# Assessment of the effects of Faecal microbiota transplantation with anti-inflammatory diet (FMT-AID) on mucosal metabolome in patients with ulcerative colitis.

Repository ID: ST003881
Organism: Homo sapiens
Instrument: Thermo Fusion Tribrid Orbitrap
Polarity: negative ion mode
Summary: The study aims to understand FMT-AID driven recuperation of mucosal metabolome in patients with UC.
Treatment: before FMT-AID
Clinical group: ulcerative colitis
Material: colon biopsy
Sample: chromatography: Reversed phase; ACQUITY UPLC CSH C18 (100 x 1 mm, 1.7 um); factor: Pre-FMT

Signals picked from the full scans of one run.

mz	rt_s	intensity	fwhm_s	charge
377.8576	20	1.4e4	16	-
91.0048	22	2.2e4	24	-
201.9060	22	1.6e4	23	-
322.9046	22	1.2e4	17	-
116.9308	22	1.2e4	7	-
136.8630	24	1.3e5	9	-
300.9025	24	1.3e4	9	-
255.8222	25	1.8e5	28	-
257.8193	25	1.7e5	28	-
207.8367	25	1.4e5	30	-
259.8163	25	5.5e4	28	-
197.8079	25	4.1e4	21	-
263.8522	25	1.2e4	17	-
176.9005	25	1.2e4	23	-
361.8726	25	1.2e4	23	-
205.8396	27	1.6e5	28	-
209.8337	27	4.4e4	30	-
163.8467	27	1.3e4	10	-
164.9272	29	1.8e5	9	-
173.9262	29	1.8e5	7	-
129.9363	29	1.5e5	7	-
191.9462	29	1.1e5	9	-
226.9182	29	9.6e4	7	-
170.8331	29	8.9e4	5	-
232.9225	29	8.7e4	7	-
365.8849	29	4.7e4	9	-
91.0053	29	1.7e4	9	-
114.9887	31	2.5e5	7	-
304.9143	31	2.0e5	5	-
146.9612	31	1.7e5	7	-
100.9336	31	1.7e5	7	-
144.9234	31	1.6e5	7	-
102.9887	31	1.1e5	7	-
216.9372	31	8.3e4	5	-
132.9233	31	7.0e4	7	-
178.9489	31	6.9e4	7	-
116.9210	31	6.5e4	7	-
204.9667	31	4.8e4	5	-
433.8720	31	1.3e4	9	-
446.9034	32	2.3e5	9	-
424.9104	32	1.4e5	5	-
164.9474	32	6.7e4	7	-
524.8479	32	4.7e4	9	-
326.9030	34	2.0e5	7	-
462.8779	34	1.8e5	9	-
112.9870	34	1.7e5	12	-
384.9362	34	1.7e5	10	-
142.9961	34	1.6e5	9	-
396.8872	34	1.5e5	9	-
173.0068	34	6.5e4	9	-
213.0858	36	1.3e5	7	-
145.0981	39	1.4e5	7	-
295.0316	41	1.5e5	7	-
302.1015	41	1.2e5	8	-
289.1158	43	2.4e5	10	-
131.0825	43	2.3e5	12	-
124.0101	43	2.1e5	7	-
251.9896	43	1.9e5	8	-
130.0509	43	1.7e5	10	-
230.0686	43	1.5e5	7	-
125.0042	43	1.2e5	7	-
113.0244	43	1.1e5	12	-
279.0526	45	2.5e5	5	-
189.0191	45	2.4e5	6	-
188.0227	45	2.3e5	6	-
146.0513	45	1.9e5	5	-
133.0117	45	1.9e5	6	-
129.0207	45	1.7e5	5	-
277.0503	45	1.7e5	6	-
161.0452	45	1.6e5	9	-
133.0270	45	1.5e5	6	-
190.9983	45	1.2e5	8	-
206.0217	45	1.1e5	6	-
190.0019	45	8.2e4	6	-
173.4679	45	7.8e4	44	-
143.0350	45	6.8e4	10	-
101.0051	45	6.1e4	10	-
157.0157	46	2.2e5	8	-
253.9908	46	1.6e5	6	-
299.0980	46	1.4e5	10	-
202.0248	46	1.2e5	8	-
171.0412	46	1.1e5	6	-
266.0884	48	2.4e5	6	-
247.0938	48	2.3e5	5	-
185.0568	48	2.0e5	8	-
119.0349	48	1.7e5	10	-
229.0466	48	1.6e5	8	-
220.0827	48	1.5e5	5	-
254.9872	48	1.5e5	6	-
101.0243	48	1.4e5	22	-
117.0000	48	1.2e5	8	-
221.0475	48	1.1e5	6	-
175.0419	48	8.5e4	6	-
163.0055	48	7.5e4	6	-
390.0925	48	7.3e4	6	-
131.0350	48	6.9e4	17	-
149.0454	49	2.4e5	10	-
161.0262	49	2.4e5	6	-
318.0600	49	2.2e5	5	-
166.9729	49	2.2e5	8	-
230.0073	49	2.1e5	13	-
429.0589	49	2.0e5	5	-
248.0442	49	1.9e5	6	-
266.0049	49	1.9e5	6	-
327.0103	49	1.8e5	8	-
399.1198	49	1.8e5	6	-
173.0092	49	1.7e5	16	-
280.0359	49	1.6e5	8	-
259.0128	49	1.3e5	25	-
392.0608	49	1.3e5	10	-
320.1104	49	1.2e5	6	-
480.1131	49	1.1e5	5	-
217.0164	49	1.1e5	8	-
99.0087	49	1.0e5	18	-
243.0389	49	9.2e4	6	-
139.9802	49	7.3e4	9	-
285.0193	51	2.4e5	17	-
161.0626	51	2.4e5	10	-
139.9975	51	2.3e5	7	-
301.0448	51	2.3e5	48	-
142.9908	51	1.8e5	7	-
400.0423	51	1.8e5	12	-
164.9570	51	1.8e5	7	-
193.0354	51	1.3e5	10	-
699.1173	51	1.3e5	7	-
258.0390	51	1.2e5	21	-
105.0192	51	1.2e5	10	-
258.0568	51	1.1e5	7	-
159.9391	51	1.0e5	13	-
537.0639	51	8.1e4	9	-
122.9660	51	7.5e4	10	-
534.1352	53	2.4e5	7	-
241.0123	53	2.4e5	14	-
336.0625	53	1.9e5	7	-
701.1929	53	1.6e5	7	-
379.0833	53	1.6e5	7	-
398.0630	53	1.5e5	5	-
560.1163	53	1.3e5	5	-
233.0070	53	1.1e5	7	-
261.0200	53	9.9e4	7	-
304.0345	53	6.4e4	10	-
316.0445	53	5.9e4	18	-
243.0096	53	4.5e4	7	-
396.1155	53	4.3e4	9	-
861.1707	53	4.1e4	7	-
342.0715	55	2.5e5	16	-
259.0147	55	2.1e5	23	-
132.8681	55	2.0e5	18	-
365.0496	55	1.7e5	14	-
364.9858	55	1.5e5	16	-
111.0087	55	9.1e4	18	-
259.0331	55	8.6e4	43	-
232.9026	55	8.3e4	14	-
527.1030	55	7.4e4	14	-
394.9559	55	7.3e4	14	-
303.0494	55	7.0e4	9	-
330.8800	55	6.0e4	12	-
220.9431	55	5.5e4	16	-
170.9021	55	5.1e4	7	-
335.9664	55	4.9e4	7	-
482.0150	55	4.8e4	7	-
190.0359	55	4.6e4	14	-
332.9558	55	4.4e4	9	-
291.0380	55	3.7e4	32	-
344.0761	56	1.8e5	14	-
259.0295	56	1.3e5	34	-
462.9632	56	1.2e5	20	-
221.8519	56	1.1e5	9	-
223.8490	56	1.1e5	9	-
361.0184	56	9.9e4	12	-
158.9254	56	9.5e4	30	-
401.0580	56	9.4e4	9	-
440.0483	56	8.9e4	14	-
398.8870	56	8.5e4	18	-
421.0397	56	8.2e4	14	-
346.0733	56	7.5e4	12	-
288.9879	56	7.4e4	11	-
492.9334	56	7.3e4	11	-
252.9055	56	6.3e4	36	-
439.0504	56	6.2e4	21	-
187.1089	56	6.2e4	11	-
194.9511	56	5.2e4	23	-
158.8467	56	5.2e4	12	-
500.1269	56	5.0e4	11	-
163.0247	56	4.8e4	23	-
428.8572	56	4.3e4	14	-
268.0499	56	4.3e4	37	-
351.0281	56	4.2e4	18	-
363.9896	56	4.1e4	18	-
314.9936	56	3.9e4	9	-
126.9802	56	3.4e4	46	-
461.9669	56	3.2e4	18	-
202.9324	56	3.1e4	7	-
300.9099	56	3.1e4	11	-
116.0717	58	1.7e5	11	-
304.1156	58	1.4e5	11	-
196.9507	58	1.2e5	30	-
154.9751	58	7.6e4	58	-
383.0476	58	7.4e4	9	-
379.0291	58	6.5e4	12	-
167.9973	58	5.9e4	27	-
496.8643	58	5.5e4	16	-
382.0319	58	4.9e4	44	-
245.0072	58	3.8e4	12	-
538.0258	58	3.8e4	11	-
270.9866	60	1.6e5	14	-
189.0341	60	1.5e5	11	-
98.9738	60	1.2e5	32	-
290.0888	60	8.2e4	21	-
406.0675	60	7.9e4	14	-
266.9593	60	7.9e4	36	-
356.9873	60	7.7e4	16	-
419.0688	60	6.3e4	9	-
672.9141	60	6.1e4	27	-
513.0809	60	5.7e4	23	-
273.0024	60	5.4e4	11	-
294.9283	60	5.3e4	20	-
417.0216	60	4.8e4	28	-
436.9667	60	4.6e4	27	-
386.9745	60	4.5e4	18	-
152.0023	60	4.4e4	21	-
590.9117	60	3.3e4	9	-
506.9698	60	2.9e4	18	-
443.8129	60	2.9e4	23	-
290.9455	60	2.8e4	25	-
434.8653	60	2.3e4	12	-
504.0537	62	1.2e5	18	-
456.9816	62	7.5e4	25	-
284.8433	62	7.2e4	30	-
326.0656	62	6.5e4	20	-
388.0142	62	5.7e4	28	-
527.0393	62	5.5e4	20	-
269.0547	62	4.5e4	20	-
478.0979	62	4.4e4	16	-
442.1213	62	4.4e4	9	-
666.1074	62	4.0e4	11	-
647.0414	62	3.7e4	25	-
538.1191	62	3.7e4	14	-
532.0309	62	3.6e4	30	-
358.9867	62	3.3e4	23	-
488.8784	62	2.8e4	12	-
486.0430	62	2.7e4	9	-
471.0434	63	1.8e5	9	-
150.0421	63	1.4e5	7	-
243.0626	63	1.2e5	14	-
445.0874	63	1.0e5	11	-
505.1088	63	9.7e4	9	-
159.0106	63	9.7e4	14	-
388.0660	63	9.2e4	21	-
593.0904	63	7.2e4	25	-
245.8105	63	7.1e4	18	-
332.1106	63	6.2e4	11	-
236.0238	63	6.2e4	18	-
259.0357	63	5.6e4	32	-
257.0782	63	5.2e4	7	-
369.9776	63	5.2e4	34	-
271.8275	63	4.8e4	16	-
543.8660	63	4.6e4	25	-
565.1299	63	4.5e4	7	-
415.0270	63	4.5e4	14	-
401.0314	63	4.3e4	9	-
569.0205	63	4.2e4	7	-
339.9927	63	3.9e4	186	-
306.9396	63	3.5e4	27	-
343.0525	63	3.4e4	11	-
602.0309	63	3.2e4	7	-
396.8883	63	3.2e4	23	-
375.0146	63	3.1e4	7	-
350.0421	63	2.9e4	7	-
328.9938	63	2.9e4	23	-
446.8211	63	2.3e4	16	-
241.8165	65	2.1e5	20	-
199.0011	65	1.6e5	44	-
257.8797	65	1.4e5	14	-
217.0831	65	1.3e5	7	-
351.0385	65	1.3e5	11	-
133.0109	65	1.2e5	14	-
333.0280	65	1.2e5	11	-
484.9879	65	1.0e5	27	-
259.8762	65	9.4e4	12	-
315.0606	65	9.4e4	7	-
366.0273	65	8.9e4	37	-
356.9868	65	8.6e4	16	-
238.9773	65	8.5e4	12	-
633.0967	65	7.9e4	11	-
431.0370	65	6.6e4	30	-
423.0555	65	6.5e4	14	-
288.0539	65	6.1e4	7	-
194.9416	65	5.6e4	30	-
373.0564	65	5.6e4	9	-
295.8532	65	5.3e4	12	-
493.0254	65	4.7e4	9	-
383.8095	65	4.6e4	25	-
606.8739	65	3.0e4	11	-
415.0058	65	2.7e4	20	-
134.9503	65	2.7e4	12	-
179.8922	65	2.6e4	9	-
484.9046	65	2.5e4	20	-
530.0694	65	2.3e4	21	-
259.0310	67	2.3e5	39	-
424.9667	67	2.1e5	28	-
390.9012	67	2.1e5	21	-
243.8135	67	2.0e5	20	-
303.0128	67	1.7e5	16	-
363.0342	67	1.6e5	16	-
252.9737	67	1.5e5	16	-
261.8055	67	1.2e5	37	-
167.8367	67	9.9e4	23	-
343.0208	67	9.4e4	30	-
221.9027	67	8.2e4	16	-
169.8336	67	7.7e4	21	-
116.9209	67	7.3e4	20	-
178.9403	67	6.3e4	28	-
510.8603	67	5.6e4	20	-
269.8800	67	5.3e4	7	-
293.8563	67	5.0e4	12	-
321.0235	67	4.9e4	14	-
273.8241	67	4.7e4	18	-
176.9405	67	4.2e4	20	-
284.9786	67	4.2e4	32	-
171.8319	67	4.0e4	12	-
605.8658	67	3.7e4	25	-
513.0042	67	3.7e4	12	-
113.9262	67	3.6e4	25	-
650.9320	67	3.6e4	16	-
246.0468	67	3.2e4	46	-
158.8628	67	3.1e4	27	-
231.8635	67	3.0e4	20	-
282.9995	67	2.9e4	21	-
296.8955	67	2.5e4	23	-
156.8658	69	2.4e5	30	-
552.9544	69	2.3e5	23	-
364.9453	69	2.2e5	28	-
144.9234	69	2.2e5	20	-
560.0800	69	1.6e5	32	-
331.9484	69	1.6e5	12	-
151.8741	69	1.5e5	30	-
521.0579	69	1.5e5	32	-
197.8946	69	1.2e5	23	-
381.8124	69	1.2e5	28	-
276.9290	69	1.2e5	30	-
715.0079	69	1.1e5	20	-
133.0168	69	1.1e5	12	-
232.9398	69	1.0e5	14	-
779.0842	69	8.9e4	25	-
526.9985	69	8.5e4	30	-
736.9904	69	8.5e4	28	-
319.0442	69	7.8e4	42	-
438.9823	69	7.4e4	28	-
273.0387	69	7.1e4	44	-
587.0201	69	6.5e4	28	-
194.9426	69	6.2e4	25	-
350.9508	69	6.1e4	12	-
231.0280	69	5.4e4	39	-
496.0040	69	5.0e4	27	-
159.9652	69	5.0e4	32	-
446.9485	69	4.8e4	28	-
599.0202	69	4.4e4	32	-
178.8842	69	4.3e4	21	-
207.0146	69	3.7e4	35	-
387.0022	69	3.3e4	20	-
89.2497	69	2.8e4	23	-
214.9963	69	2.6e4	9	-
389.0153	69	2.4e4	16	-
384.8208	69	2.4e4	21	-
658.0575	69	2.1e4	12	-
207.8114	71	1.8e5	27	-
211.8056	71	1.3e5	25	-
517.9995	71	1.2e5	11	-
639.0130	71	1.2e5	32	-
116.0353	71	1.1e5	25	-
399.0221	71	9.2e4	32	-
505.0741	71	7.8e4	36	-
138.8900	71	6.0e4	27	-
314.7108	71	5.5e4	30	-
318.7048	71	5.5e4	34	-
357.0108	71	5.3e4	28	-
615.9768	71	4.8e4	7	-
257.0072	71	3.8e4	44	-
259.0385	71	3.6e4	27	-
198.8933	71	2.8e4	16	-
582.0757	72	2.5e5	11	1
148.0438	72	1.7e5	9	-
680.0530	72	8.9e4	11	-
459.0319	72	8.6e4	35	-
399.0109	72	8.5e4	39	-
133.0177	72	8.3e4	11	-
316.7077	72	7.9e4	32	-
134.8974	72	6.3e4	34	-
190.9517	72	5.2e4	32	-
456.0672	72	4.2e4	7	-
268.9836	72	4.1e4	25	-
326.9804	74	9.7e4	39	-
456.9257	74	8.0e4	28	-
689.0521	74	3.4e4	21	-
544.9256	74	2.9e4	20	-
447.8856	74	2.6e4	18	-
198.9177	76	1.8e5	36	-
287.9584	76	1.7e5	7	-
96.9715	76	1.0e5	23	-
